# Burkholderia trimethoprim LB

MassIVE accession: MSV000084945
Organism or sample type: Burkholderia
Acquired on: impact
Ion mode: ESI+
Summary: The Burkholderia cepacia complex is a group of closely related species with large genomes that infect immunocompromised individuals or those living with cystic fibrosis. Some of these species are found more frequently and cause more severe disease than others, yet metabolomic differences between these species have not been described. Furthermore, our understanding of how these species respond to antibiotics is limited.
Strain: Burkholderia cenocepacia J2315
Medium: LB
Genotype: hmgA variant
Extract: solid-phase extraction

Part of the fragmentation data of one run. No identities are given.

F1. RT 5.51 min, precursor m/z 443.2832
strong (>30%): 70.068 110.076 116.076
medium (5-30%): 72.084 86.100 117.078 183.157 223.166 229.164 251.161 348.218 371.768 385.766
weak (<5%): 164.125 197.137 279.157 329.222 393.763

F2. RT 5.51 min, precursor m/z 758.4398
strong (>30%): 70.068 217.143 227.113 245.139 344.197 758.444
medium (5-30%): 86.100 120.086 155.088 183.157 199.117 211.153 229.128 229.165 246.148 268.177 342.197 560.333

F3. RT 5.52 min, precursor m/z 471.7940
strong (>30%): 70.068 110.076 116.076
medium (5-30%): 86.100 117.079 155.089 169.141 178.142 183.157 223.165 251.163 334.203 414.278
weak (<5%): 211.154 229.165 363.230 386.757 400.281

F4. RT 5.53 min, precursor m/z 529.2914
strong (>30%): 70.068 116.076 127.092 155.088 186.131 226.165 229.164 284.137 302.163
medium (5-30%): 86.100 132.108 185.100 214.127 217.143 219.144 233.105 261.102 399.267

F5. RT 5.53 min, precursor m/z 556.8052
strong (>30%): 70.068 72.084 106.054 171.157 199.152 217.143 227.112 245.139 332.160 360.208 427.778 457.754
medium (5-30%): 120.086 185.100 199.116 263.150 342.196 455.284

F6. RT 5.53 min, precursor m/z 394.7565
strong (>30%): 70.068 110.076 229.165 237.145
medium (5-30%): 86.100 116.076 166.068 183.158 209.148 220.118 223.164 230.168 233.150 251.162 261.145 329.222 350.234 376.215

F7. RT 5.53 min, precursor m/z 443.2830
strong (>30%): 70.068 110.076 116.075
medium (5-30%): 72.084 86.100 117.079 164.125 183.158 223.165 229.164 251.161 348.218 385.766
weak (<5%): 197.138 211.153 279.158 371.770 393.764

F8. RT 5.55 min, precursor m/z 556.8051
strong (>30%): 70.068 106.054 171.156 185.100 199.152 217.143 226.164 227.112 233.106 245.139 332.160 360.207 427.779 428.282
medium (5-30%): 167.088 215.149 229.165 457.754

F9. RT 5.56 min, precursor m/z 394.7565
strong (>30%): 70.068 110.076 229.164 237.145
medium (5-30%): 86.100 116.076 166.068 183.157 209.149 220.118 223.166 230.168 233.149 238.147 261.146 279.157 350.233 376.213

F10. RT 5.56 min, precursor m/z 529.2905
strong (>30%): 70.068 155.088 229.164
medium (5-30%): 86.100 116.075 127.092 132.108 167.089 185.100 186.132 214.129 217.143 219.143 226.165 233.105 284.137 302.164 399.266

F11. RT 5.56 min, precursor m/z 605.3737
strong (>30%): 70.068 72.084 86.100 110.076 116.075 169.140 183.157 185.173 197.137 211.153 213.169 229.165 363.194 476.283 499.316 499.817
medium (5-30%): 245.125 407.224

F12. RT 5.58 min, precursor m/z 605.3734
strong (>30%): 70.068 72.084 86.100 110.075 116.076 169.141 183.157 185.173 211.154 213.168 229.164 363.193 499.317 499.817
medium (5-30%): 197.137 215.148 407.220 476.282

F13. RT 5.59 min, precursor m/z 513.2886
strong (>30%): 245.124 414.236
medium (5-30%): 70.068 72.084 84.048 120.086 171.156 195.121 199.152 217.143 246.127 342.196 414.737 415.239 427.289 455.285
weak (<5%): 358.228 472.312

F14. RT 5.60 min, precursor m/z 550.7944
strong (>30%): 230.123
medium (5-30%): 70.068 136.081 155.088 183.157 211.153 213.096 217.143 229.164 231.126 235.154 245.139 252.145 263.150 337.238 365.233 419.744
weak (<5%): 507.281

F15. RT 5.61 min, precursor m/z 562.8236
strong (>30%): 70.068 72.084 118.091 171.156 199.116 199.153 227.112 342.194 344.196 346.175 463.772
medium (5-30%): 120.086 217.144 245.139 345.199 455.284 464.272 472.312

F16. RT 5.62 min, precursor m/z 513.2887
strong (>30%): 245.124 414.235
medium (5-30%): 70.068 72.084 120.086 171.156 195.121 199.152 217.143 246.127 342.196 414.737 415.238 427.288 455.284
weak (<5%): 84.048 358.228 472.312

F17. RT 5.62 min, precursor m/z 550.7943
strong (>30%): 70.068 230.123
medium (5-30%): 133.066 136.081 155.088 183.157 211.153 213.096 217.142 229.164 231.126 235.154 245.139 252.145 263.150 337.238 365.234 419.744

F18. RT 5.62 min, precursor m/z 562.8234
strong (>30%): 70.068 72.084 118.091 171.156 199.115 199.152 227.112 245.138 342.196 344.196 346.175 455.284 463.771
medium (5-30%): 84.048 120.085 217.143 464.274 464.765

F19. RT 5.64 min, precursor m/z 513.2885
strong (>30%): 245.123 414.235
medium (5-30%): 70.068 72.083 84.048 120.086 171.156 195.121 199.152 217.142 246.127 342.195 414.736 427.288 455.284
weak (<5%): 358.227 415.238 472.311

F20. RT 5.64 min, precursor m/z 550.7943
strong (>30%): 70.068 230.123
medium (5-30%): 136.081 155.088 183.157 211.153 213.096 217.142 229.164 231.126 235.154 245.138 252.145 263.150 337.238 365.233 419.744
weak (<5%): 507.280

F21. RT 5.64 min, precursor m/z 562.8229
strong (>30%): 70.068 72.083 118.091 120.086 171.156 199.117 199.152 227.113 245.139 342.195 344.196 346.175 455.283 463.771
medium (5-30%): 120.071 405.229 464.273 464.765

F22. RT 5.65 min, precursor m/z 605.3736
strong (>30%): 70.068 86.100 116.075 169.140 183.157 185.172 197.136 211.153 213.168 229.164 363.192 407.221 499.315 499.816
medium (5-30%): 72.084 110.076 226.127 476.282

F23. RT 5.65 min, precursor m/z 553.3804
strong (>30%): 70.068 183.156 229.164 230.123
medium (5-30%): 86.100 116.075 136.081 155.088 184.159 211.152 213.095 217.143 230.167 231.126 235.154 245.138 263.150 365.234

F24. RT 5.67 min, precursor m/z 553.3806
strong (>30%): 70.068 183.157 229.164 230.123
medium (5-30%): 86.100 116.075 136.081 155.088 211.153 213.096 217.142 231.126 235.153 245.138 263.150 324.241 337.237 365.233

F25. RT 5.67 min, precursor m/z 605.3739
strong (>30%): 70.068 72.084 86.100 116.075 169.140 185.172 211.152 213.169 363.192 407.220 476.284 499.315 499.816
medium (5-30%): 110.075 183.157 197.136 217.142 229.165

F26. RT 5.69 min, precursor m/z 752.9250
strong (>30%): 215.148 340.175 360.206 653.387
medium (5-30%): 70.068 197.136 216.151 226.128 230.123 263.150 296.209 316.200 361.210 395.281 425.267 453.264 638.377 654.390

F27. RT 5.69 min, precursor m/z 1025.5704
strong (>30%): 342.194 455.283 583.347 584.350 827.462 828.465
medium (5-30%): 245.123 355.176 427.288 456.286 472.310 486.290 555.352 653.428 682.419 781.491 782.495 829.468

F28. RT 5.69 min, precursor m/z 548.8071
strong (>30%): 230.122
medium (5-30%): 70.068 136.081 155.088 183.156 213.095 217.142 229.163 231.126 235.153 245.138 252.145 263.150 337.237 365.233 419.743
weak (<5%): 133.066 507.281

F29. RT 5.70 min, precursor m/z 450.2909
strong (>30%): 70.068 86.100 110.076 116.075
medium (5-30%): 117.078 120.086 171.156 183.156 211.153 223.164 229.164 251.161 279.156 348.217
weak (<5%): 199.151 245.137 392.249 392.773

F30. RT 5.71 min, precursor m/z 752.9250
strong (>30%): 215.148 340.176 360.207 653.387
medium (5-30%): 70.068 197.136 216.151 226.128 230.122 263.150 296.209 316.199 361.209 395.282 425.268 453.264 638.376 654.390

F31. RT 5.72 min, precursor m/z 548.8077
strong (>30%): 230.122
medium (5-30%): 70.068 136.081 155.088 183.156 213.095 217.142 229.164 231.126 235.153 245.138 252.144 263.149 337.237 365.233 419.743 507.280
weak (<5%): 133.066

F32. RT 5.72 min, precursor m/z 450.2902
strong (>30%): 70.068 116.075
medium (5-30%): 72.083 86.100 110.076 117.079 120.085 171.156 183.157 199.151 211.153 223.165 251.160 279.157 348.218 393.764
weak (<5%): 217.142 342.195

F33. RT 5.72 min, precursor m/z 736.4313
strong (>30%): 213.132 230.123
medium (5-30%): 70.068 116.075 136.080 183.157 214.136 217.141 233.138 245.137 261.134 263.150 337.237 365.233 376.202 550.813 551.315 594.349

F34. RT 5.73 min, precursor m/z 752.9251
strong (>30%): 215.147 360.206 653.387
medium (5-30%): 70.068 173.135 197.137 216.151 226.127 230.123 263.149 296.209 316.199 340.175 395.281 425.268 453.264 638.375 654.389

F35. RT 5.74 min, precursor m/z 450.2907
strong (>30%): 116.075
medium (5-30%): 70.068 72.084 84.048 86.100 110.076 117.078 120.086 171.155 183.157 199.151 211.151 217.142 223.164 251.160 279.155 348.216 392.773

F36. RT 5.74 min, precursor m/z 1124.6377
strong (>30%): 583.346 781.492 926.534 927.535
medium (5-30%): 199.152 342.195 344.195 454.247 455.284 456.288 472.257 472.309 555.353 584.349 653.428 682.419 782.493 928.538

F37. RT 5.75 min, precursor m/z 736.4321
strong (>30%): 213.131 230.123
medium (5-30%): 70.068 116.075 136.081 214.135 217.141 231.125 233.137 245.137 261.133 263.150 337.237 365.233 376.201 550.813 551.315 594.347

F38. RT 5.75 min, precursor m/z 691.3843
strong (>30%): 229.163 244.138
medium (5-30%): 70.068 147.082 183.156 185.100 211.151 217.141 223.165 226.164 233.104 245.139 251.159 318.158 440.265 689.461
weak (<5%): 136.081 215.147

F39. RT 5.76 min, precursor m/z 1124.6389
strong (>30%): 344.195 455.283 583.346 781.489 926.533 927.535
medium (5-30%): 199.152 342.195 454.246 456.286 472.259 472.308 555.352 584.348 653.426 682.419 782.493 928.538

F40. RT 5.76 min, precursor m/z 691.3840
strong (>30%): 229.163 244.139
medium (5-30%): 70.068 130.055 147.082 185.099 215.147 217.142 226.164 227.110 230.168 233.104 245.140 251.160 318.157 437.236 561.361 689.460

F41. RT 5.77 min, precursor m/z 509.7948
strong (>30%): 70.068 116.075 245.123
medium (5-30%): 72.083 84.048 86.100 110.075 120.085 157.103 169.140 171.156 199.152 205.108 217.142 233.105 244.139 342.195 414.235

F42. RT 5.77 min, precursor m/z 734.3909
strong (>30%): 213.132 230.122 550.812
medium (5-30%): 70.068 116.075 136.081 183.156 211.152 217.142 231.124 235.152 245.138 263.150 337.236 365.233 551.314 551.816 594.347

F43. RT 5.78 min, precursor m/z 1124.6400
strong (>30%): 342.195 344.195 455.283 583.347 584.350 781.490 926.533 927.536
medium (5-30%): 454.248 456.287 472.259 472.309 486.291 555.351 653.428 682.418 782.494 928.537

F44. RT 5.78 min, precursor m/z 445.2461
strong (>30%): 70.068 136.081 217.141 229.163 235.153 263.149 383.244
medium (5-30%): 72.083 86.099 110.076 116.075 120.086 127.091 137.084 155.087 245.138 286.187 399.217

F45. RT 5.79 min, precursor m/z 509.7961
strong (>30%): 70.068 116.075 244.139 245.123
medium (5-30%): 72.083 86.099 110.076 120.085 147.083 157.103 169.140 171.156 199.151 205.109 227.111 233.104 342.195 414.233

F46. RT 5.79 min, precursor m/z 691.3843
strong (>30%): 229.163 244.138
medium (5-30%): 70.068 86.100 147.082 183.157 211.152 215.147 217.142 226.164 227.110 233.105 245.140 251.161 689.460
weak (<5%): 185.099 230.166 261.100

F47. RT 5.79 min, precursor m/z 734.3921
strong (>30%): 213.132 230.122 550.812
medium (5-30%): 70.068 136.081 217.142 229.164 231.125 235.154 245.139 252.144 263.149 337.237 360.206 365.232 551.314 594.346 732.400

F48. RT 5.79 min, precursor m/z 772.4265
strong (>30%): 70.068 183.156 199.116 211.153 215.147 217.142 227.111 229.163 245.137 358.211
medium (5-30%): 86.099 116.075 127.091 155.088 230.124 243.142 244.140 261.154

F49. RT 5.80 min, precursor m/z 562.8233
strong (>30%): 70.068 72.083 118.091 171.156 199.152 227.111 344.195 463.770
medium (5-30%): 120.085 199.115 217.142 229.127 245.137 342.194 345.198 405.228 455.282 464.271

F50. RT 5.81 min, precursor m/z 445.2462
strong (>30%): 70.068 136.081 217.141 229.163 235.153 263.149 383.244
medium (5-30%): 72.083 86.099 110.075 116.075 127.091 137.083 155.087 230.166 245.138 286.187 399.218

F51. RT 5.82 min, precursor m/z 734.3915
strong (>30%): 213.131 230.122
medium (5-30%): 70.068 116.075 183.156 214.136 217.142 229.163 231.125 244.138 245.138 263.148 337.237 365.232 550.813 551.315 594.348 732.400

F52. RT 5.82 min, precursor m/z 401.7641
strong (>30%): 70.068 86.099 110.075 223.163 229.163 251.160
medium (5-30%): 116.075 120.085 132.107 166.067 178.141 183.157 211.151 230.167 234.133 261.145 280.184 364.249

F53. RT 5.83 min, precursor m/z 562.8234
strong (>30%): 70.068 72.083 118.091 171.155 199.151 227.111 344.194 463.770 464.271
medium (5-30%): 120.085 199.115 217.142 229.127 245.137 342.194 345.197 405.228 455.281

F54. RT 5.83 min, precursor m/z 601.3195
strong (>30%): 70.067 136.081 217.142 230.122 331.174 337.236
medium (5-30%): 116.075 155.087 183.156 212.110 235.153 245.138 252.144 263.149 314.146 332.175 365.231 592.333

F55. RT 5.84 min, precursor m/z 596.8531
strong (>30%): 70.068 215.147 228.143
medium (5-30%): 86.099 116.075 136.080 183.156 200.149 216.151 229.163 230.123 244.138 245.135 308.209 316.198 318.141 341.231 545.312

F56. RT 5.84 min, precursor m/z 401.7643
strong (>30%): 70.067 86.100 110.075 223.163 229.163 251.160
medium (5-30%): 116.075 132.107 166.067 178.140 183.156 211.152 224.167 230.166 234.132 252.164 336.227 364.248

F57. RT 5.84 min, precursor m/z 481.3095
strong (>30%): 70.068 244.138
medium (5-30%): 72.084 86.099 116.075 130.054 136.081 147.082 169.140 183.155 197.136 211.152 217.140 227.111 229.162 245.140 263.148 310.225

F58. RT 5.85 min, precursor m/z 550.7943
strong (>30%): 230.122
medium (5-30%): 70.068 136.081 155.087 183.156 213.095 217.141 231.125 235.153 245.137 252.144 263.149 337.236 365.232 419.742 420.243 507.278
weak (<5%): 133.066

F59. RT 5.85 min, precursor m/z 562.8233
strong (>30%): 70.068 171.155 199.151 227.111 344.194 463.770
medium (5-30%): 72.083 118.091 120.085 199.115 229.127 245.137 342.194 345.198 405.228 455.281 464.272 472.309

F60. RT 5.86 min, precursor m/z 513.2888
strong (>30%): 245.123
medium (5-30%): 70.068 72.083 84.047 86.100 120.085 171.156 195.120 199.152 217.141 227.111 246.125 342.194 344.195 414.233 414.734 427.286 455.282

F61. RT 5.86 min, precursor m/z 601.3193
strong (>30%): 70.067 136.080 217.142 230.122 245.138 331.174 337.236
medium (5-30%): 155.087 183.156 212.111 217.090 235.153 252.144 263.149 314.147 332.176 360.206 365.231

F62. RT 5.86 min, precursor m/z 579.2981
strong (>30%): 70.068 229.163
medium (5-30%): 86.100 141.107 167.087 169.103 183.156 212.111 230.166 309.155 440.267 534.241 570.802 571.304
weak (<5%): 120.085 230.122 256.139 570.311

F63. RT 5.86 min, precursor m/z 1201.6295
strong (>30%): 337.236 365.231 594.346 609.362 695.398 696.400
medium (5-30%): 245.138 331.174 360.205 366.236 399.218 595.349 610.365 838.474 871.506 939.527 940.530 1199.689

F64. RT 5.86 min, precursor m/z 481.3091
strong (>30%): 70.067 244.139
medium (5-30%): 72.083 86.099 116.075 120.085 130.054 136.081 147.082 169.140 183.156 197.135 211.152 217.142 227.111 245.141 263.147 310.224

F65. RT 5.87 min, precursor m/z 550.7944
strong (>30%): 230.122
medium (5-30%): 70.068 136.081 155.087 183.156 213.095 217.141 231.125 235.153 245.137 252.144 263.148 337.236 365.231 419.741
weak (<5%): 133.066 420.243 507.278

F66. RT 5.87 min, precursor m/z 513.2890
strong (>30%): 70.068 245.122
medium (5-30%): 72.083 84.047 120.085 126.060 171.156 195.120 199.151 217.141 227.111 246.125 342.193 344.195 414.233 414.735 427.286 455.283

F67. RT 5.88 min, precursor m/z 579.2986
strong (>30%): 70.067 229.163
medium (5-30%): 86.100 141.107 167.087 169.103 183.156 212.111 230.166 309.156 440.266 570.804 571.305
weak (<5%): 120.085 185.099 256.139 534.241 570.312

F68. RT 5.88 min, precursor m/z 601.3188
strong (>30%): 70.068 136.081 212.111 217.141 230.122 245.137 263.149 331.173 337.236
medium (5-30%): 155.087 183.156 234.118 235.153 252.146 314.147 332.174 360.204 365.232

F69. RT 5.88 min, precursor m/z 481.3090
strong (>30%): 70.067 244.138
medium (5-30%): 72.083 86.100 116.074 120.085 130.054 136.080 147.081 169.141 183.155 197.136 211.152 217.141 227.111 235.152 245.139 310.224

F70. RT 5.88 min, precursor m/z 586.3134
strong (>30%): 230.122
medium (5-30%): 70.068 86.099 136.081 143.124 155.088 183.156 211.151 213.095 217.141 231.125 245.138 252.144 301.161 334.189 337.236 365.231 578.317

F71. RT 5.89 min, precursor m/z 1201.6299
strong (>30%): 331.173 337.236 365.232 594.347 609.362 695.397 696.398 939.526
medium (5-30%): 245.137 263.148 360.204 366.235 595.350 697.401 838.477 871.502 940.526 1199.687

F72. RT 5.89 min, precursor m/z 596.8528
strong (>30%): 70.067 86.100 215.147 228.142 230.121
medium (5-30%): 116.074 136.081 183.119 183.156 200.147 216.150 229.160 245.136 308.208 316.198 318.141 341.231 545.310

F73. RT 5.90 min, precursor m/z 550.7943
strong (>30%): 230.121
medium (5-30%): 70.067 136.080 155.087 183.156 213.094 217.141 231.125 235.153 245.137 252.143 263.148 337.236 365.231 419.741
weak (<5%): 133.066 420.243 507.278

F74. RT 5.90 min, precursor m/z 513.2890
strong (>30%): 245.123
medium (5-30%): 70.067 72.083 84.047 86.099 120.085 171.155 195.120 199.151 217.142 227.111 246.125 342.193 344.195 414.233 414.734 455.283
weak (<5%): 101.074
